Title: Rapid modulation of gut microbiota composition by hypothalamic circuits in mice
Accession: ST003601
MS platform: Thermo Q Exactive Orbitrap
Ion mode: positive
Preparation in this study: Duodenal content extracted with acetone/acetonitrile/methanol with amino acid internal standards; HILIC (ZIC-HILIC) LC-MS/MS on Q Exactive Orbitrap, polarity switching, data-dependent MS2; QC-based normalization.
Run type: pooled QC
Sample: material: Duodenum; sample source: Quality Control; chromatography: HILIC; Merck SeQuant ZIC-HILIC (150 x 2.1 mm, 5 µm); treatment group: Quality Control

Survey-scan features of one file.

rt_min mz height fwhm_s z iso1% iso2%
15.23 227.114 2.0e5 16 - - -
15.23 361.198 1.8e5 13 - - -
15.23 326.004 1.1e5 32 - - -
15.23 345.249 8.8e4 19 - - -
15.23 132.107 8.0e4 16 - - -
15.23 124.076 7.8e4 833 - - -
15.23 357.249 6.2e4 39 - - -
15.23 83.070 3.6e4 45 - - -
15.29 288.203 8.2e5 35 - - -
15.29 227.916 4.6e4 45 - - -
15.29 105.954 2.4e4 26 - - -
15.34 326.182 2.3e5 13 - - -
15.34 164.921 8.8e4 35 - - -
15.34 291.033 8.0e4 45 - - -
15.34 228.128 5.2e4 42 - - -
15.34 397.219 4.6e4 13 - - -
15.34 202.155 3.9e4 238 - - -
15.34 144.138 3.7e4 26 - - -
15.34 241.002 3.4e4 48 - - -
15.34 310.310 2.9e4 32 - - -
15.39 319.140 9.5e5 13 - - -
15.39 240.171 4.1e5 16 - - -
15.39 114.062 3.1e5 148 - - -
15.39 188.139 1.3e5 45 - - -
15.39 359.240 9.3e4 16 - - -
15.39 184.108 5.8e4 35 - - -
15.39 200.103 5.2e4 80 - - -
15.39 150.128 3.3e4 38 - - -
15.45 114.063 3.1e5 64 - - -
15.45 212.103 2.5e4 64 - - -
15.50 121.065 1.9e5 13 - - -
15.50 416.261 8.9e4 13 - - -
15.50 389.250 7.4e4 22 - - -
15.50 84.066 6.7e4 58 - - -
15.50 142.098 3.1e4 71 - - -
15.50 183.113 2.8e4 32 - - -
15.55 260.197 1.1e6 16 1 13 -
15.55 317.218 2.9e5 13 - - -
15.55 361.244 1.4e5 19 - - -
15.55 289.206 1.2e5 29 - - -
15.55 192.945 4.3e4 45 - - -
15.61 190.097 1.6e5 19 - - -
15.61 192.062 1.5e5 51 - - -
15.61 478.744 8.0e4 16 - - -
15.61 94.045 6.5e4 61 - - -
15.61 80.948 5.2e4 48 - - -
15.61 123.040 4.7e4 45 - - -
15.61 81.065 3.8e4 19 - - -
15.61 165.926 2.9e4 35 - - -
15.61 147.984 2.8e4 45 - - -
15.61 353.268 2.6e4 26 - - -
15.61 195.113 2.4e4 35 - - -
15.66 90.977 1.2e5 58 - - -
15.66 114.076 4.2e4 48 - - -
15.66 380.327 3.2e4 109 - - -
15.66 201.991 3.0e4 38 - - -
15.71 151.035 1.0e6 58 1 5 15
15.71 383.204 1.1e5 19 - - -
15.71 384.772 9.3e4 16 - - -
15.71 228.134 3.8e4 611 - - -
15.71 115.073 3.4e4 26 - - -
15.71 170.041 3.3e4 26 - - -
15.71 154.061 3.3e4 32 - - -
15.77 150.058 1.3e6 42 - - -
15.77 152.036 1.2e5 54 - - -
15.77 213.983 5.6e4 45 - - -
15.77 110.008 5.0e4 45 - - -
15.77 300.289 4.7e4 100 - - -
15.77 283.103 3.2e4 90 - - -
15.77 299.183 2.8e4 29 - - -
15.77 208.133 2.8e4 16 - - -
15.77 121.974 2.7e4 26 - - -
15.77 77.036 2.6e4 19 - - -
15.77 82.945 2.3e4 16 - - -
15.82 255.145 4.3e5 13 - - -
15.82 168.025 6.3e4 45 - - -
15.82 396.310 3.1e4 132 - - -
15.87 104.071 1.3e6 22 - - -
15.87 76.039 1.1e6 45 - - -
15.87 165.051 3.2e5 54 - - -
15.87 347.229 1.9e5 16 - - -
15.87 388.255 1.3e5 22 - - -
15.87 142.948 6.9e4 48 - - -
15.87 167.048 5.1e4 48 - - -
15.87 348.310 4.9e4 550 - - -
15.87 414.271 3.7e4 16 - - -
15.87 85.076 3.6e4 32 - - -
15.87 132.113 2.8e4 38 - - -
15.87 219.134 2.3e4 19 - - -
15.93 172.956 3.6e4 38 - - -
15.98 170.092 7.2e5 19 1 8 4
15.98 271.153 2.1e5 16 - - -
15.98 541.298 1.0e5 16 - - -
15.98 418.266 8.9e4 32 - - -
16.03 260.197 9.9e5 13 - - -
16.03 259.086 8.4e5 16 - - -
16.03 141.113 7.3e5 55 - - -
16.03 345.224 6.7e4 42 - - -
16.03 72.045 3.1e4 54 - - -
16.03 155.974 2.9e4 32 - - -
